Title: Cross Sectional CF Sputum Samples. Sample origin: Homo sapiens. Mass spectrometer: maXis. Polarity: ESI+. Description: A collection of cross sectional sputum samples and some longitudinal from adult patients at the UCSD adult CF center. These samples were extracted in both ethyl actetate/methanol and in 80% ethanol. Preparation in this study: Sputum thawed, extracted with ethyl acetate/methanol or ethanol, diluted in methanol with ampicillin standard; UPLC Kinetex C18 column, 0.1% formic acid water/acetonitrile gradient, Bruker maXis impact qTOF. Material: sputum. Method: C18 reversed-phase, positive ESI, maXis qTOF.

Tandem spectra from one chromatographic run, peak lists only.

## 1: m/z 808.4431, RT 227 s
-----
120.0829	58
337.1879	53
349.1566	55
366.2060	55
549.2526	54
574.8002	70
680.3500	55
804.3864	66
805.3972	67
808.4321	100
-----

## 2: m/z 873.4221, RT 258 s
-----
373.2531	19
388.0974	49
473.1860	26
501.1790	59
572.2184	100
573.2222	65
643.2552	70
644.2576	33
756.3408	20
855.4353	17
-----

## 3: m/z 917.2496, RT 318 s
-----
189.1234	69
201.1177	73
203.1441	81
292.1554	81
315.2018	91
334.1445	77
354.1634	70
411.2513	72
421.2036	100
540.2312	70
-----

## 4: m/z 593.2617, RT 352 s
-----
86.1091	15
110.0884	15
247.1256	14
267.2442	16
288.1668	15
308.1255	100
309.1274	30
310.2704	27
326.1339	19
335.0285	14
-----

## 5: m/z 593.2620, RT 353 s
-----
84.0428	7
143.0833	6
185.8656	7
255.0349	6
308.1256	100
309.1272	30
310.1280	6
310.2674	20
327.1282	7
547.8083	6
-----

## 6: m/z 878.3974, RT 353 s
-----
86.1055	4
136.0749	4
140.1100	4
308.1257	100
309.1285	17
326.1328	11
327.1333	4
593.2695	5
594.2650	4
812.3561	4
-----

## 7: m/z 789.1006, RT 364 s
-----
102.0581	24
431.2361	22
488.2594	100
489.2606	37
519.2924	19
559.2971	38
560.2807	20
605.5447	23
673.3646	21
714.7078	18
-----

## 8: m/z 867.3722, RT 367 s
-----
129.1038	7
207.1215	5
230.1099	5
330.1556	5
437.1856	5
453.1658	100
454.1693	30
455.1710	15
456.1599	8
501.2484	5
-----

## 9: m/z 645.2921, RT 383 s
-----
175.1461	14
199.0876	14
209.9838	14
283.0174	30
334.1416	100
335.1455	27
335.2175	15
337.1014	72
481.2336	19
643.2807	28
-----

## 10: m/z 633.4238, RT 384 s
-----
320.2653	9
322.2705	100
323.2728	29
334.1389	75
335.1499	18
336.1549	17
337.1028	21
337.1662	10
338.1073	11
522.2664	10
-----

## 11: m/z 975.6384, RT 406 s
-----
104.1081	11
184.0711	10
299.0971	5
496.3380	100
497.3412	51
498.3444	7
500.2121	5
518.3214	18
519.3122	7
520.3198	7
-----

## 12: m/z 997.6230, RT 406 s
-----
104.1067	23
184.0758	31
496.3356	72
497.3438	46
498.3459	25
518.3211	100
519.3207	70
520.3267	12
992.6710	20
993.6821	12
-----

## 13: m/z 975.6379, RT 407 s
-----
97.9904	11
215.0520	9
221.1642	11
478.3189	10
496.3358	100
496.4045	11
497.3415	15
498.3374	12
518.3245	31
559.3549	10
-----

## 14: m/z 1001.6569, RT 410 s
-----
184.0724	55
339.2833	13
480.3088	17
518.3182	19
519.3221	13
522.3540	100
523.3573	31
524.2784	17
544.3389	21
545.3366	15
-----

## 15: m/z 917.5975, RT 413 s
-----
339.2870	43
340.2949	19
438.2958	44
439.3040	30
462.2974	24
480.3083	100
481.3111	29
482.2601	45
482.3643	16
502.2838	12
-----

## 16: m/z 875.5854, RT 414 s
-----
104.1098	18
105.1118	12
198.0594	13
266.2798	20
397.2668	14
420.2885	19
438.2961	100
439.3045	48
544.3364	41
603.5329	12
-----

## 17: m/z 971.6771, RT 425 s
-----
104.1059	18
341.1137	10
352.9450	11
506.3641	36
507.3573	15
508.3723	100
509.3768	43
510.3771	10
570.3489	11
590.3033	11
-----

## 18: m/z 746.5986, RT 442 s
-----
91.0688	11
184.0723	100
185.0737	18
266.0077	10
266.2852	11
526.2810	12
603.5392	18
605.5509	19
606.5469	14
746.5934	10
-----

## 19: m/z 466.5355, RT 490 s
-----
95.0611	11
98.9868	13
127.0141	14
140.0674	11
203.1726	11
242.2819	11
339.2935	17
345.2236	11
398.1471	13
466.5329	100
-----

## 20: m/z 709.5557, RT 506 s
-----
184.0738	23
185.0751	11
186.0798	13
349.2094	20
350.2134	13
353.2638	100
354.2672	34
355.2681	13
379.2801	96
380.2875	31
-----

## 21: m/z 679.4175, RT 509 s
-----
81.0717	8
176.0841	7
184.0737	8
267.2768	6
348.1776	6
349.2047	6
350.2137	9
495.4094	6
598.5677	7
679.4188	100
-----

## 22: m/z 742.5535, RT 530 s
-----
146.9820	6
184.0741	100
185.0767	8
308.2938	6
339.2836	7
353.3007	5
493.3854	5
601.5116	16
603.5318	50
605.5484	16
-----

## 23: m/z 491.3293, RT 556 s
-----
124.9458	68
143.0903	72
162.0517	67
175.0935	62
252.0624	60
256.2201	61
298.2530	80
299.2665	100
326.2485	90
491.3257	94
-----

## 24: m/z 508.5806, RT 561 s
-----
88.0755	11
121.1051	12
223.1467	10
256.2596	11
257.2459	13
321.1592	12
331.2406	14
371.1489	12
450.3944	16
508.5760	100
-----

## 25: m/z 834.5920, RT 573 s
-----
146.9822	22
184.0737	67
236.2373	22
264.2689	34
474.4698	34
492.4803	100
493.4810	27
651.5355	22
817.5818	30
832.5770	20
-----

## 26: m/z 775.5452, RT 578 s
-----
120.9685	16
146.9808	9
164.0085	25
184.0731	100
185.0771	9
361.2708	10
387.2891	15
389.3038	11
731.4983	12
775.5347	9
-----

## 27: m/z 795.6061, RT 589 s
-----
146.9816	6
183.7790	4
184.0732	100
185.0789	5
605.5477	5
733.5156	4
735.5143	6
792.5660	5
793.4837	5
795.6004	11
-----

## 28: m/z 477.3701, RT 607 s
-----
109.1040	46
158.9603	38
184.8891	70
216.9133	39
228.1183	45
228.2299	68
256.2652	100
256.3039	39
284.2981	61
441.2986	39
-----

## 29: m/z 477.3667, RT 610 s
-----
80.9464	28
97.1070	27
163.1493	25
172.1755	27
180.0576	23
228.2310	43
236.0371	23
242.2838	26
256.2651	100
449.6983	28
-----

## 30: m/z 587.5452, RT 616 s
-----
95.0845	13
166.1031	11
181.0275	10
182.9127	11
210.1311	11
225.0724	12
251.9208	12
441.2964	12
585.0134	11
587.5456	100
-----
